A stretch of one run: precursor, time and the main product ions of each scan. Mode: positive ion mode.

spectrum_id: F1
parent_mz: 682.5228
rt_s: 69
Ion m/z	RA
210.1245	999
228.1958	532
228.9841	101
253.9593	116
427.1526	89
455.1624	271
521.1155	138
541.2408	208
554.9594	91
558.3040	91
569.3538	409
619.3623	106
654.4080	102
664.0727	112

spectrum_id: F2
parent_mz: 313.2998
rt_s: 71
Ion m/z	RA
109.1086	347
123.0724	186
125.1579	273
137.1192	185
219.2383	302
225.0847	212
227.0529	165
253.1782	167
257.2052	999
267.2354	319
277.1275	519
289.8696	301
294.1353	359
295.2633	265

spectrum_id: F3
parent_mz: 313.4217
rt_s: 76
Ion m/z	RA
119.1469	496
124.0894	366
137.0962	500
212.9609	490
227.2406	424
229.0532	288
251.0527	579
253.0659	333
257.0574	999
267.0094	676
277.1012	312
294.0457	278
296.2723	344
297.9644	490

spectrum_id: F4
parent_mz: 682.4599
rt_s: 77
Ion m/z	RA
210.0682	999
228.1031	439
282.2016	165
328.2093	155
404.0219	137
556.2849	245
569.2230	427
583.1682	133
624.1155	130
646.0778	239
647.0118	133
654.1552	241
654.3580	277
654.6695	148

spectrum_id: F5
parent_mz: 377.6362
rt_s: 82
Ion m/z	RA
156.9871	492
171.0541	451
197.1321	999
209.1488	348
237.0668	442
250.0982	359
251.1149	899
252.0979	436
253.2409	444
293.1979	444
309.1665	272
357.8711	305
358.7221	280
361.2381	339

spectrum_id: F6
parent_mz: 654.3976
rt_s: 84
Ion m/z	RA
196.0895	999
210.1436	276
214.0378	645
398.9287	288
451.3668	286
474.9905	307
511.5218	375
527.7411	270
541.3541	300
541.8353	361
567.2092	256
590.9762	270
609.7725	349
635.1327	283

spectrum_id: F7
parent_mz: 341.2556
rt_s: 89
Ion m/z	RA
109.0016	334
121.0842	603
123.0885	999
124.0753	364
215.2340	560
247.3026	411
264.9939	312
275.0223	699
298.7719	360
312.2093	687
318.8033	533
321.1157	435
322.0645	674
323.2748	615

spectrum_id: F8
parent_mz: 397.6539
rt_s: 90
Ion m/z	RA
136.0244	147
253.1827	88
262.0619	42
276.0227	70
280.0860	63
293.9944	39
310.0561	51
312.0885	999
313.1084	233
334.0147	39
363.3168	65
364.1497	86
378.1025	215
379.1809	93

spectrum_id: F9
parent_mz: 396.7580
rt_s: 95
Ion m/z	RA
135.9946	135
271.0858	42
276.0820	80
280.0751	134
294.0958	63
311.2071	57
312.0616	999
313.1321	131
337.2341	38
363.2768	35
377.2820	55
378.0979	165
379.1948	47
380.1804	39

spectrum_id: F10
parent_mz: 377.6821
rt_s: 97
Ion m/z	RA
121.1403	130
155.1752	239
157.0689	160
159.0838	434
171.1544	278
195.1010	132
197.1424	187
199.1108	134
224.9601	129
251.0995	999
252.0686	307
253.0763	154
283.2524	194
305.0887	254

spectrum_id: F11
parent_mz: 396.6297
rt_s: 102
Ion m/z	RA
136.0216	95
251.1154	40
276.1129	67
280.0964	86
294.0959	143
295.0621	41
311.2655	54
312.0558	999
313.0828	175
324.0410	46
363.2779	52
364.1015	43
373.2733	43
378.1508	247

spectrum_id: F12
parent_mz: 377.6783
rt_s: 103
Ion m/z	RA
149.1296	202
157.0267	240
159.0830	470
171.1693	535
197.0836	380
198.0698	161
225.1041	210
237.1315	151
251.1489	999
252.1140	220
253.0546	168
293.1229	220
295.1871	331
332.0537	165

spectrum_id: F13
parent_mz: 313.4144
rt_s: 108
Ion m/z	RA
103.0811	395
109.0035	886
148.1155	354
186.0847	321
201.0564	394
203.0934	371
252.8968	764
257.0927	326
266.1155	514
277.0663	999
283.0845	320
294.8738	365
295.0916	986
295.8263	824

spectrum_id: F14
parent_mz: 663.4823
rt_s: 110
Ion m/z	RA
336.0715	75
495.2258	304
496.2209	186
535.7682	91
551.2744	901
552.3146	175
553.1986	68
607.2651	999
608.1409	107
608.3870	137
626.7508	72
632.2103	89
636.8084	55
647.3005	51

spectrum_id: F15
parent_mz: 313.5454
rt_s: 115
Ion m/z	RA
139.0705	422
165.0843	363
173.0219	378
215.0884	300
224.9594	315
227.1291	394
250.8657	328
257.1094	652
267.0020	361
293.7719	364
295.0013	999
296.2305	364
297.8658	320
303.8967	296

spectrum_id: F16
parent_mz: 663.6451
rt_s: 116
Ion m/z	RA
332.0011	78
334.1559	115
495.2665	179
496.2309	207
549.2962	96
551.2770	833
552.2551	341
558.5964	58
593.0991	63
607.2659	999
608.3359	329
646.1112	71
653.2797	77
654.4014	67

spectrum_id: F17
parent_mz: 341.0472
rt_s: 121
Ion m/z	RA
109.1217	155
206.0533	127
229.2000	128
265.3237	204
272.1157	134
279.0532	126
295.2719	184
297.0842	203
304.2515	264
316.0842	253
317.3683	165
322.0758	999
323.0873	267
326.9242	150

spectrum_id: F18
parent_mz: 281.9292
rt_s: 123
Ion m/z	RA
107.0683	85
150.0410	98
153.0050	338
178.1040	93
180.0260	999
180.9850	156
182.1022	87
188.9911	92
212.0846	89
225.1210	108
247.2244	475
248.1923	110
263.0284	137
265.2163	473

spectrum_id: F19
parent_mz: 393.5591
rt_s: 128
Ion m/z	RA
226.1503	215
268.1025	999
269.0117	368
269.2819	244
282.0530	224
291.1497	390
300.2093	219
333.0638	224
356.1469	235
368.9296	244
372.0843	186
375.0565	236
376.2307	387
377.3428	205

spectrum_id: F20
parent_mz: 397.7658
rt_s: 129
Ion m/z	RA
211.0397	246
253.1427	206
271.1008	488
294.1308	339
307.0352	217
310.0596	330
311.0115	225
312.0919	999
337.2163	280
363.2164	521
366.9768	251
378.2418	916
379.3219	229
383.2084	230

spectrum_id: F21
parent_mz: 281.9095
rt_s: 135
Ion m/z	RA
125.1131	193
147.1468	157
149.0730	105
163.1359	116
180.0032	999
181.0502	110
182.1041	92
183.1152	111
192.1780	136
209.0221	132
245.1506	101
247.2660	186
263.1834	179
265.1895	430

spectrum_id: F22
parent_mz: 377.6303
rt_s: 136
Ion m/z	RA
142.0220	158
157.0554	128
159.0797	342
171.0845	506
197.1120	257
209.1346	124
211.2089	190
239.2286	132
251.0840	999
252.1185	343
253.1778	237
293.1719	238
309.2355	138
361.2028	143

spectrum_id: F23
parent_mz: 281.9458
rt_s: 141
Ion m/z	RA
121.1153	92
127.0600	91
134.9323	124
142.1095	78
150.0148	84
162.1781	87
163.1731	82
166.9598	125
180.0421	999
225.0627	161
247.1708	505
262.2032	135
265.2420	415
275.8968	101

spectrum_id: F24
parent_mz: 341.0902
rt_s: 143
Ion m/z	RA
132.9907	695
139.1153	281
202.0528	346
236.1901	336
253.0533	262
266.2719	305
282.1500	261
312.7723	283
314.3345	611
321.2405	300
322.0534	385
323.0703	468
323.8978	999
329.2550	413

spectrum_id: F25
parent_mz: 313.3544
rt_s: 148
Ion m/z	RA
125.1157	626
137.1009	790
150.1711	999
165.0987	728
171.1468	528
179.1781	419
191.0845	696
219.2092	428
239.2636	607
257.0955	797
267.0883	999
279.2361	964
283.2719	393
311.7413	449

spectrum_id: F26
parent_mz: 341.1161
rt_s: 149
Ion m/z	RA
111.0228	319
181.9593	539
191.0874	672
207.1155	443
242.9906	400
258.0004	338
265.3303	326
285.2268	999
295.0963	534
297.1169	381
313.1564	504
322.8666	528
323.2454	793
323.8503	347

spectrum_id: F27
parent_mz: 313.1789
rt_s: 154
Ion m/z	RA
103.1072	514
123.1135	631
136.9593	529
138.9593	544
169.9277	519
172.1156	999
215.1158	489
226.9591	754
253.1940	515
255.1574	687
267.0571	467
275.9609	451
295.1360	867
296.1180	569

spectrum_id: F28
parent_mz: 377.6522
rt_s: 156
Ion m/z	RA
141.9926	217
157.0779	241
159.1304	363
171.0992	999
185.1794	187
223.1201	266
237.1569	233
251.0980	957
251.2729	192
252.1869	369
253.1280	671
265.0895	227
293.1143	238
359.0958	291

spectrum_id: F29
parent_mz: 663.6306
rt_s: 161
Ion m/z	RA
285.0845	125
495.2127	372
495.3972	143
496.2056	308
497.3355	216
550.3230	135
551.2626	978
552.2310	697
575.1938	192
607.2656	999
608.3103	310
608.6207	363
636.5259	146
644.8624	223

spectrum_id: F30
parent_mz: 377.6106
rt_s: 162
Ion m/z	RA
128.1156	176
154.9976	126
157.0292	247
159.0950	289
171.1097	280
221.1467	127
237.1603	118
251.1633	999
252.0540	212
253.1667	225
259.3030	133
333.1619	130
361.0883	237
361.2099	128

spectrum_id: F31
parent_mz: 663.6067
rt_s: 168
Ion m/z	RA
495.0410	117
495.2899	141
496.2276	295
549.2433	90
551.2178	848
551.4384	153
552.1970	283
607.3140	999
607.6212	93
608.3793	485
616.7112	94
616.9740	172
641.3488	93
643.7119	96

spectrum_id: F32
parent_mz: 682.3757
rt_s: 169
Ion m/z	RA
200.1711	533
210.0372	844
210.1992	592
227.9738	921
456.1956	496
496.5853	848
588.3663	471
591.3378	603
635.8355	763
651.9760	621
656.1469	591
662.9756	705
663.1833	999
672.5106	686

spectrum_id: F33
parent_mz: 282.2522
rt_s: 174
Ion m/z	RA
105.0844	204
124.9593	201
163.1458	271
167.9593	190
180.0342	789
181.0286	188
191.2210	194
198.0217	273
233.9594	230
247.2363	999
253.0531	201
263.2220	330
265.1851	466
266.2618	184

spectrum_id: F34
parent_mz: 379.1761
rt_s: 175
Ion m/z	RA
131.0429	215
157.0782	597
159.0621	507
171.1357	234
183.0978	224
195.0837	223
251.0922	242
253.1606	999
279.1358	280
293.1974	294
295.0538	284
309.2820	201
334.1198	532
361.0077	226

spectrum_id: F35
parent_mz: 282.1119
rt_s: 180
Ion m/z	RA
121.1297	231
135.0843	102
147.0545	106
147.9963	239
149.0883	175
150.0207	111
153.1098	132
167.1156	130
177.0955	192
180.0305	333
181.0827	331
247.2218	999
263.1976	287
265.2218	698

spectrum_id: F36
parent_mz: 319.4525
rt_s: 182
Ion m/z	RA
132.9907	403
151.1462	520
160.9281	368
161.9284	613
241.8659	737
257.0345	414
272.0813	306
290.0885	999
291.3647	320
297.7405	438
300.2173	804
301.1506	601
302.1391	590
307.1781	307

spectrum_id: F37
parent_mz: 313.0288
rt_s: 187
Ion m/z	RA
109.0314	116
123.0323	150
145.0967	506
146.0229	189
155.9537	123
174.9859	189
176.9932	999
188.0154	686
199.0534	128
240.8517	156
267.0249	141
267.2271	196
295.0706	393
298.0144	205

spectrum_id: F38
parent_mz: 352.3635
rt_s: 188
Ion m/z	RA
165.0823	271
208.1781	199
220.0944	999
265.1025	484
270.3033	291
276.8662	272
317.2282	194
321.1780	315
332.1353	446
332.7114	275
334.0502	444
334.2277	158
335.0236	739
336.0780	377

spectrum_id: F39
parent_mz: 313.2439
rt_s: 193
Ion m/z	RA
127.1154	361
144.9495	928
176.9843	575
188.0243	999
198.0530	306
203.1783	397
227.1805	322
249.9904	331
267.1781	426
276.0755	556
293.9955	674
295.1576	661
295.8724	820
305.8345	361

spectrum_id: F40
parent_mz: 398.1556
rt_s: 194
Ion m/z	RA
136.0719	282
232.1781	443
253.1589	593
276.1008	395
294.0496	372
312.0303	999
338.1890	395
352.1172	303
363.2630	384
364.2041	308
377.0606	262
378.9922	392
380.7510	270
392.8971	256

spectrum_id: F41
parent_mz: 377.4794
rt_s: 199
Ion m/z	RA
157.0037	242
159.1118	327
171.1003	319
197.1271	284
201.0746	260
251.1662	999
252.0355	179
253.0676	280
299.2101	224
346.1438	303
348.7197	192
356.9174	244
357.2063	195
358.0902	215

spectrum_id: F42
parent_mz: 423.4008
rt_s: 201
Ion m/z	RA
189.0271	669
247.9596	324
288.0847	567
301.0533	441
348.9594	405
374.8968	458
375.8050	585
389.0806	777
393.0844	723
404.2377	999
406.0363	476
407.1421	656
407.4331	500
423.4019	396

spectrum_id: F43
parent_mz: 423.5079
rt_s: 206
Ion m/z	RA
164.8079	293
202.1783	335
252.0532	382
256.0844	516
308.8974	544
310.0336	404
320.2406	388
379.9888	329
382.0578	519
387.2720	284
387.9240	298
402.9610	298
404.0511	999
419.7413	353

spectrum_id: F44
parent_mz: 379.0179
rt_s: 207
Ion m/z	RA
159.1408	560
171.1078	424
191.9294	397
197.0092	316
209.1472	410
251.9373	362
253.1833	999
254.1189	371
265.1800	434
279.1881	305
295.0789	358
334.0895	512
357.8979	341
362.1530	456

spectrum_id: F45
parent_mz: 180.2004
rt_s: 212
Ion m/z	RA
119.0522	341
150.9905	391
152.1732	999
159.8957	113

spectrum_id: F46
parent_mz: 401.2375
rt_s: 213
Ion m/z	RA
133.0666	999
145.0857	590
160.9905	337
176.9758	426
195.1377	393
251.0788	420
296.0454	343
313.1028	873
355.1157	305
357.1700	694
358.1218	327
371.9891	404
383.0705	436
384.1088	308

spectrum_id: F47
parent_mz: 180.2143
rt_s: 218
Ion m/z	RA
138.0531	248
152.0975	999
159.9276	246
162.1284	325

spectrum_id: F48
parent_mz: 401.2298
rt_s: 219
Ion m/z	RA
133.0482	999
145.0938	502
177.0622	517
189.0299	440
195.0480	171
207.1000	492
251.0689	616
295.0953	449
313.0923	525
339.3079	290
357.0852	791
383.0642	270
384.2791	255
385.0357	189

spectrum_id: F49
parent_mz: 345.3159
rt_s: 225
Ion m/z	RA
109.0530	76
136.0512	161
168.9354	132
169.1077	128
220.0468	318
262.0495	955
283.0258	66
285.0138	97
295.1646	79
313.0732	999
314.0710	351
326.1671	70
327.1305	298
328.1219	392

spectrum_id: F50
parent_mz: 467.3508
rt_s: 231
Ion m/z	RA
273.0846	183
334.1159	381
335.1472	152
379.1369	141
408.2095	159
423.2032	999
424.0952	229
425.1069	126
447.3225	239
448.1742	424
448.3598	138
449.0444	169
450.1563	127
451.0056	173

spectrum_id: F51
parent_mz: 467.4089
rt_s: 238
Ion m/z	RA
317.0192	342
355.8989	283
394.9281	373
399.9593	257
403.7724	368
409.1339	283
423.2238	999
425.9826	354
431.1447	498
435.1310	289
448.0457	753
449.0291	554
449.1955	358
449.9953	329

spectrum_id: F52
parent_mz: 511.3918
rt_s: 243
Ion m/z	RA
199.2095	120
217.1782	134
222.0228	126
357.8078	325
358.0461	398
358.9608	218
373.0218	127
405.1979	292
467.2055	999
468.1961	180
477.9604	121
492.1812	477
493.1634	369
494.0177	218

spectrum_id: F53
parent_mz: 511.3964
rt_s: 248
Ion m/z	RA
214.9979	181
267.0533	178
317.1379	190
357.7636	179
398.9241	181
401.1152	161
405.1338	342
423.2812	639
449.0867	162
467.2426	526
492.0031	999
493.1513	516
493.9616	332
494.2019	219

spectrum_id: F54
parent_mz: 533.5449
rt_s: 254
Ion m/z	RA
177.0692	809
189.0163	445
215.0800	819
216.0809	179
233.0799	196
240.0443	197
264.8004	210
265.1003	198
283.1093	512
295.1065	637
357.2237	184
401.2164	371
445.2159	999
489.2322	655

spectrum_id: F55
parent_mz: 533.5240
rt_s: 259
Ion m/z	RA
177.0433	740
189.0430	272
215.0935	302
221.0245	289
239.0893	595
251.1266	374
283.0881	326
295.1183	439
327.2334	283
339.1113	604
412.9720	615
445.2024	652
489.1883	999
515.0249	250

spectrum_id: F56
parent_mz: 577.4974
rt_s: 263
Ion m/z	RA
177.0530	340
215.0922	438
239.0349	410
251.0674	370
283.0926	281
339.1275	215
357.1973	166
383.2240	414
471.1746	173
489.1590	403
515.2148	222
533.2388	999
534.2446	187
558.8495	145

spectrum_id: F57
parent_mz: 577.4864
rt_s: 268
Ion m/z	RA
176.8133	314
177.0923	606
215.0287	644
220.9540	379
251.0377	501
283.0898	680
295.1146	383
339.0965	471
445.1349	313
489.2534	668
533.2120	999
558.0671	448
559.0983	283
561.1876	339

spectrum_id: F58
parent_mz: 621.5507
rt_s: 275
Ion m/z	RA
195.0260	342
207.0150	345
251.0916	316
283.1811	674
339.2166	240
371.1731	386
383.1330	280
471.2725	277
515.1852	282
533.2101	492
557.0850	234
577.2625	999
579.2098	237
604.0604	234

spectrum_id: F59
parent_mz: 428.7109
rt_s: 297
Ion m/z	RA
133.0722	83
236.1400	113
258.0430	157
331.9924	91
386.2371	171
399.1610	102
409.1860	181
410.1221	314
410.2546	87
411.1534	173
412.2784	502
413.1919	110
418.1621	91
421.1865	999

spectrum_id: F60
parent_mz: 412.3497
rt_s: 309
Ion m/z	RA
145.0447	81
169.1103	77
173.1346	86
185.0751	91
195.1219	79
206.1243	125
232.1543	76
324.0782	88
394.2915	542
395.2108	172
396.2277	451
397.2781	999
398.2807	209
410.2764	519

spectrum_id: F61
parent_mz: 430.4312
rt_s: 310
Ion m/z	RA
157.1017	60
310.1193	87
372.1110	55
392.2123	68
394.2314	108
395.2267	74
402.1813	70
411.1361	128
412.2836	999
413.2480	449
414.1911	83
421.1575	82
421.6537	126
428.2802	57

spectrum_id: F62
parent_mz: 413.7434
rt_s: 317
Ion m/z	RA
143.1490	210
159.0779	371
168.0843	229
183.1487	297
271.1687	539
325.3198	218
343.2198	974
344.2596	305
389.0315	206
394.4174	221
395.2316	419
396.2428	999
397.2333	446
398.2726	440

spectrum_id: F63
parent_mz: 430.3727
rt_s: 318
Ion m/z	RA
285.0909	121
344.2917	999
345.2588	229
359.1603	136
369.1252	180
372.1993	126
387.0266	199
410.2640	383
411.2651	704
412.3102	965
413.2379	469
414.3208	188
421.1587	226
428.3169	285

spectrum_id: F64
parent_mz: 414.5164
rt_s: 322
Ion m/z	RA
171.1086	44
211.0345	69
271.1448	47
272.1130	48
295.9882	62
343.2285	45
370.0365	55
395.2569	80
396.3132	223
397.0544	103
397.3711	55
398.2679	274
399.3075	100
412.2534	999

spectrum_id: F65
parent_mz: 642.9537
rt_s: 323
Ion m/z	RA
203.1311	78
209.1208	70
322.2022	144
393.2017	32
411.2376	877
412.2278	122
518.2745	45
536.2672	65
623.2001	87
625.3185	999
626.2634	349

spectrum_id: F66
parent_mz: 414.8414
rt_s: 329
Ion m/z	RA
133.1060	60
145.0977	118
257.1282	51
270.2094	46
343.1987	94
344.3541	48
370.3611	150
395.1779	77
396.2962	212
397.0998	128
397.3830	58
398.3252	133
412.2997	999
413.3091	339

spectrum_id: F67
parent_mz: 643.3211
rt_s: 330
Ion m/z	RA
203.1277	76
209.1201	57
322.1700	134
411.2258	999
412.2250	201
488.1649	30
518.2744	36
536.2640	66
623.1824	375
624.1437	198
625.2780	320
626.2751	82

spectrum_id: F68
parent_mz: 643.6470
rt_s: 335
Ion m/z	RA
181.0105	33
203.0628	65
209.1012	69
322.1778	108
411.2204	999
412.2503	171
413.2337	34
536.3024	84
624.1498	42
625.2861	275
626.2594	100

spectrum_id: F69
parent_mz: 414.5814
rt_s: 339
Ion m/z	RA
117.0658	156
135.0470	174
145.0380	160
159.0084	254
161.1261	164
169.1122	172
185.0408	148
213.2328	124
312.0881	148
390.0826	123
395.1714	142
396.1942	999
397.2854	347
412.2785	384

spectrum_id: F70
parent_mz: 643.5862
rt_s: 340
Ion m/z	RA
181.1744	34
203.1326	71
209.0981	38
322.1064	137
411.2299	999
412.1925	190
423.0948	34
536.2278	90
537.2634	36
581.0652	41
624.0612	86
624.2439	76
625.2534	369
626.2718	137

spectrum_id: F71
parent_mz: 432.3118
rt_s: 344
Ion m/z	RA
150.1600	590
157.1203	206
178.1673	425
251.1307	999
253.1390	209
269.1946	292
272.1201	277
300.0723	199
412.2755	666
413.2912	556
414.3410	928
415.0924	291
415.2999	325
430.3202	825

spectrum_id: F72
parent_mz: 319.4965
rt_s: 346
Ion m/z	RA
107.1131	37
137.0808	71
145.0838	51
165.0300	38
177.0244	143
189.0050	80
215.0656	65
255.0804	131
283.1107	932
284.1164	171
301.1174	999
302.1269	158

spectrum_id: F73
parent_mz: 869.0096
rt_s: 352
Ion m/z	RA
398.3215	647
399.3231	115
561.3837	62
706.4292	772
707.3362	343
707.4818	50
708.3790	70
722.4139	999
723.4323	317
724.4465	108

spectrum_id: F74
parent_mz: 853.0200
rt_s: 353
Ion m/z	RA
398.2968	218
399.3712	76
560.3798	35
706.4474	999
707.3848	491
708.4238	122

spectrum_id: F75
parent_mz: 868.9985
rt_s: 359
Ion m/z	RA
380.3216	50
398.3391	240
399.3279	64
560.3739	77
706.4241	859
707.4130	418
708.4264	55
722.4036	999
723.3647	430
724.4058	96

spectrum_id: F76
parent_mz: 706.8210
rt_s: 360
Ion m/z	RA
380.3224	77
398.2975	361
399.2314	129
399.4268	47
560.3579	999
561.3696	358
562.2606	42
562.5247	41

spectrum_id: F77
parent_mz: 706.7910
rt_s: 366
Ion m/z	RA
380.2922	86
398.3210	426
399.3409	137
560.3591	999
561.3545	373
562.3054	60
688.4885	48

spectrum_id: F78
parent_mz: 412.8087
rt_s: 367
Ion m/z	RA
126.1051	297
143.0343	205
155.1019	164
267.0694	303
370.1676	172
372.4599	163
382.2405	217
393.1150	245
394.2367	659
395.0900	198
395.3059	196
396.2755	999
397.2998	709
398.3535	246

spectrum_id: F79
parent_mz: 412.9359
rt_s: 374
Ion m/z	RA
181.0816	81
211.1326	93
229.1664	137
258.9793	70
342.0299	87
344.1787	72
382.2459	138
393.0986	129
394.2751	539
395.2988	301
396.3087	999
397.1101	104
398.2383	72
411.1929	128

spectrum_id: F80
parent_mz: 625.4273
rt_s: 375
Ion m/z	RA
364.0506	47
460.1482	110
462.1285	99
488.1165	999
489.1316	310
490.1404	39
606.1512	64
607.2355	64
608.2903	33
609.1685	45

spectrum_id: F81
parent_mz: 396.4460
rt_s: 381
Ion m/z	RA
131.1537	255
150.1415	201
157.0740	507
159.0916	205
162.0597	393
163.1542	226
253.1577	245
325.2502	999
366.3069	238
378.2314	421
379.1297	180
380.2428	912
381.2404	517
394.2816	666

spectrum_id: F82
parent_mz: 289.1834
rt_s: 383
Ion m/z	RA
124.1469	51
159.1151	81
198.9324	49
216.0788	81
243.0854	126
244.0027	73
246.0640	999
247.0292	59
255.0242	66
256.9062	55
266.8969	56
269.0903	189
270.1518	60
271.0881	166

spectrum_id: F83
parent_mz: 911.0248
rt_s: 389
Ion m/z	RA
380.3510	69
398.3748	328
399.3315	135
602.3633	55
688.5015	50
748.4542	999
749.4372	459
750.4047	135
764.4333	912
765.4223	502
766.3898	141
850.5064	445
851.4650	258

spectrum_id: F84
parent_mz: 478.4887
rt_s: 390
Ion m/z	RA
329.0425	53
380.3117	999
381.3312	321
382.3326	42
398.3104	556
399.2900	159
400.3582	47

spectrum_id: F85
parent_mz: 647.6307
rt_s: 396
Ion m/z	RA
493.0868	161
500.2648	78
557.2566	306
558.2890	62
575.2757	66
585.2811	261
601.2933	165
602.3435	69
603.2792	999
604.2770	327
611.3057	81
619.3233	154
629.2762	920
630.2607	245

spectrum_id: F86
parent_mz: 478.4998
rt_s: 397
Ion m/z	RA
351.9572	82
380.3093	999
381.2950	269
382.2493	54
398.3236	606
399.3221	173
433.1602	57
434.0617	72
441.1547	85
444.1381	59
459.1755	226
460.1670	78
461.1927	166
462.0403	679

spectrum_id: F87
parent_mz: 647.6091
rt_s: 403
Ion m/z	RA
493.0833	75
500.2898	100
557.3493	283
558.2923	85
575.3505	133
583.2906	75
585.3173	168
601.3290	162
603.2896	999
604.2376	297
611.2906	96
619.2912	154
629.2733	837
630.2908	300

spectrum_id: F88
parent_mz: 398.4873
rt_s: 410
Ion m/z	RA
126.1015	181
133.1012	160
143.0557	176
157.1212	626
159.1548	339
197.1269	390
253.1273	690
260.2995	156
327.2589	931
328.2892	228
380.3328	175
382.2854	999
383.3270	373
396.3708	458

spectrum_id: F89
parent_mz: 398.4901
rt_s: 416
Ion m/z	RA
117.0280	241
142.0811	186
147.0432	229
157.1035	333
159.1835	270
211.1228	179
253.2126	323
313.2408	187
327.2644	860
380.2732	213
381.3114	183
382.3307	358
383.1913	388
396.2641	999

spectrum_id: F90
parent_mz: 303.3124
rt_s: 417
Ion m/z	RA
121.0755	40
137.0540	117
165.0112	937
166.0181	56
173.1427	35
177.0265	111
178.9708	32
215.0158	35
259.1221	743
260.1432	123
267.0438	33
285.1049	999
286.1432	145

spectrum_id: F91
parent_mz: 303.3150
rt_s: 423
Ion m/z	RA
121.1247	60
137.0878	102
165.0386	960
166.0086	78
176.9792	142
189.0617	42
191.0645	109
239.0859	57
259.0779	799
260.0879	149
285.1031	999
286.1275	165

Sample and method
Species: Fungi
Instrument: amaZon X
Preparation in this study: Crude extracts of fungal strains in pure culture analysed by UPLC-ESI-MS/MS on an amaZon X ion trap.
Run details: method: UPLC-ESI-MS/MS, amaZon X; material: crude extract of pure fungal culture; setting: root endosphere isolate
Data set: Metabolomics-based chemotaxonomy of root endophytic fungi - UPLC-ESI-MS/MS dataset
